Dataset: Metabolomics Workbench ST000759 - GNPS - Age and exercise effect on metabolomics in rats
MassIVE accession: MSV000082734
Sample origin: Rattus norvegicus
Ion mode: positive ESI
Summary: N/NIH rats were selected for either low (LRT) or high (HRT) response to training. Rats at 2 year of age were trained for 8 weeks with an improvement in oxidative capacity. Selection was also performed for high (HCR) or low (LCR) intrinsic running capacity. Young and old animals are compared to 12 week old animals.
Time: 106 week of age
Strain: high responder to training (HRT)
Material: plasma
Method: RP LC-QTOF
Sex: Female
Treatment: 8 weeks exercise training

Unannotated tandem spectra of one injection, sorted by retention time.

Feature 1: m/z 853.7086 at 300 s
strong (>30%): 541.394 576.508 836.682 853.707
medium (5-30%): 175.133
weak (<5%): 117.092 233.175 291.217 349.258 413.271 575.510 835.582 836.520

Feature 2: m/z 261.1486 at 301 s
strong (>30%): 98.977 99.978 140.002 158.996 200.970 201.063
medium (5-30%): 140.967 141.038 158.066 159.034 160.003 160.033 200.050 201.014 201.101 220.101 244.142

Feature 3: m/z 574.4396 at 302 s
strong (>30%): 574.432
medium (5-30%): 88.110 146.058 184.146
weak (<5%): 100.109 413.275 454.286

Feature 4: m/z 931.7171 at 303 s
strong (>30%): 647.433 931.715
medium (5-30%): 469.384 914.683 914.721
weak (<5%): 175.105 184.079 221.135 277.211 437.368 485.360 485.370 603.422 647.383 697.519 869.712 871.492 896.543 914.615 914.650

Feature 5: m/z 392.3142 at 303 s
strong (>30%): 149.023 150.027
medium (5-30%): 167.034 168.037 280.164
weak (<5%): 57.072 71.087 279.161

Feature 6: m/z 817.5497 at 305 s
strong (>30%): 688.393 817.550
medium (5-30%): 179.105 219.174 470.229 526.292 576.270 632.330 744.457 800.520
weak (<5%): 163.111 184.073 346.173 364.187 582.354

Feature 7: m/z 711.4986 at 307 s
strong (>30%): 711.504
weak (<5%): 59.063 88.113 413.258 615.182 651.142 693.414 694.516 709.234

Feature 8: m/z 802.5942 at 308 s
strong (>30%): 784.582 802.590
medium (5-30%): 184.073

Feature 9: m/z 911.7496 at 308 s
strong (>30%): 599.436 894.725 911.749
medium (5-30%): 175.132 233.173
weak (<5%): 117.091 291.218 349.257 407.300

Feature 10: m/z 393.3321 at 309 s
strong (>30%): 149.022 150.026 151.028 393.333
medium (5-30%): 71.087 167.035 168.036 169.038 280.163 281.162
weak (<5%): 57.072 72.089 113.133 114.138 279.158 281.180 310.151

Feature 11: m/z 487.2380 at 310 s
strong (>30%): 417.158 487.236
medium (5-30%): 147.020 361.094
weak (<5%): 88.113 97.076 147.117 165.033 228.999 427.337 445.360 445.382

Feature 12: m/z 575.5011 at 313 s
strong (>30%): 59.063 146.053 165.099 184.150 185.126 185.160 319.227 455.165 517.350
medium (5-30%): 239.227 243.098 515.284

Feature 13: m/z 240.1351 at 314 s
strong (>30%): 127.087 240.134
medium (5-30%): 85.041 153.100 198.096 198.121
weak (<5%): 84.083 111.059 112.045 133.088 139.054 164.075 180.980 181.098 195.127 198.080 223.121

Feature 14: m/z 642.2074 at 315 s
strong (>30%): 267.002 355.067 371.105 445.118
medium (5-30%): 237.077 281.051 341.025 371.092 467.387 593.149 625.406 642.210
weak (<5%): 297.086

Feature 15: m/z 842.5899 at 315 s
strong (>30%): 842.589
medium (5-30%): 184.072 824.574
weak (<5%): 524.375 540.484 622.396 662.425 662.449 724.544 782.512 783.451 806.564 839.929

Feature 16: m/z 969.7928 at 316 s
strong (>30%): 657.477 969.792
medium (5-30%): 175.133 952.766
weak (<5%): 117.091 233.174 291.216 349.259 465.345

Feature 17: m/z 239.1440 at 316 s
strong (>30%): 239.142
medium (5-30%): 84.082 105.033 110.018 127.051 127.086 152.072 155.046 155.083 163.076 170.080 197.092
weak (<5%): 59.055 84.041 85.045 89.064 102.126 114.034 128.036 133.084 154.089 156.065 169.095 197.126 197.140 221.127 221.168 222.151

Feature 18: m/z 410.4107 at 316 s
strong (>30%): 149.023 150.025 393.291
medium (5-30%): 59.061 59.067 71.089 88.111 132.132 151.029 168.041 169.034 239.145 262.987 352.360 392.300 392.344 393.323
weak (<5%): 57.074 102.127 169.055 281.156

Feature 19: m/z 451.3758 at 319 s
strong (>30%): 352.355 409.335 451.376
medium (5-30%): 59.063 60.083 88.113 102.127 350.343 391.310 391.328
weak (<5%): 55.063 57.077 83.085 100.108 107.088 121.109 135.120 141.054 177.086 179.110 205.119 241.149 255.168 297.209 351.197 368.156

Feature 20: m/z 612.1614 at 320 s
strong (>30%): 281.050 297.083 355.068 612.165
medium (5-30%): 207.029 223.063 267.000 371.103 373.079 487.069 595.132
weak (<5%): 73.045 265.024 299.050 415.046 594.475 595.304 595.337

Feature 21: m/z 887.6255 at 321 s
strong (>30%): 887.622
medium (5-30%): 361.276 626.516 627.527 802.498 829.563 869.549 870.548
weak (<5%): 88.079 88.114 184.075 268.214 341.308 413.266 441.250 441.294 441.316 626.561 723.571 800.581 800.593 802.542 827.554 828.555 843.555 851.541 869.586 870.570

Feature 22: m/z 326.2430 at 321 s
strong (>30%): 88.112
medium (5-30%): 89.111 127.082 208.165 224.143 243.189 284.171 308.249 309.222 326.244
weak (<5%): 100.115 181.102 225.094 266.143 308.151

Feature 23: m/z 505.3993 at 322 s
strong (>30%): 59.062 505.394
medium (5-30%): 427.349 445.351
weak (<5%): 114.093 149.023 167.067 399.354 445.079 445.375

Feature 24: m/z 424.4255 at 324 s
strong (>30%): 59.063 239.149 407.340 424.425
medium (5-30%): 88.116 89.060 133.086 151.099 295.112 364.257
weak (<5%): 74.100 84.081 85.103 102.132 113.057 177.110 195.122 325.290 325.330 337.233 371.374

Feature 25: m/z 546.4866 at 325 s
strong (>30%): 100.113 546.484
weak (<5%): 83.087 429.372 528.353 529.376

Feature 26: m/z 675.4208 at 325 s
strong (>30%): 675.422
medium (5-30%): 615.183 617.179
weak (<5%): 184.072 247.095 615.206 615.363 617.143

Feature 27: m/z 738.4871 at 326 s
strong (>30%): 738.488
medium (5-30%): 88.113 184.074 348.324 721.443
weak (<5%): 199.175 292.154 297.277 369.349 469.361

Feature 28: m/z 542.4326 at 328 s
strong (>30%): 114.067 507.331 542.428
medium (5-30%): 225.008 235.024 477.287 495.301 501.352 524.379 525.337
weak (<5%): 59.061 165.088 177.126 196.978 206.992 222.992 237.042 253.040 343.065

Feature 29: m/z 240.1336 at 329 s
strong (>30%): 85.041 127.087 240.137
medium (5-30%): 84.085 153.095 198.090 198.124 223.120
weak (<5%): 86.068 97.081 128.055 139.094 141.069 149.027 156.080 180.067 195.125 198.159 199.096

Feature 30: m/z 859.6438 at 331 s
strong (>30%): 413.265 469.330
medium (5-30%): 469.360
weak (<5%): 283.021 594.452 625.516 777.522
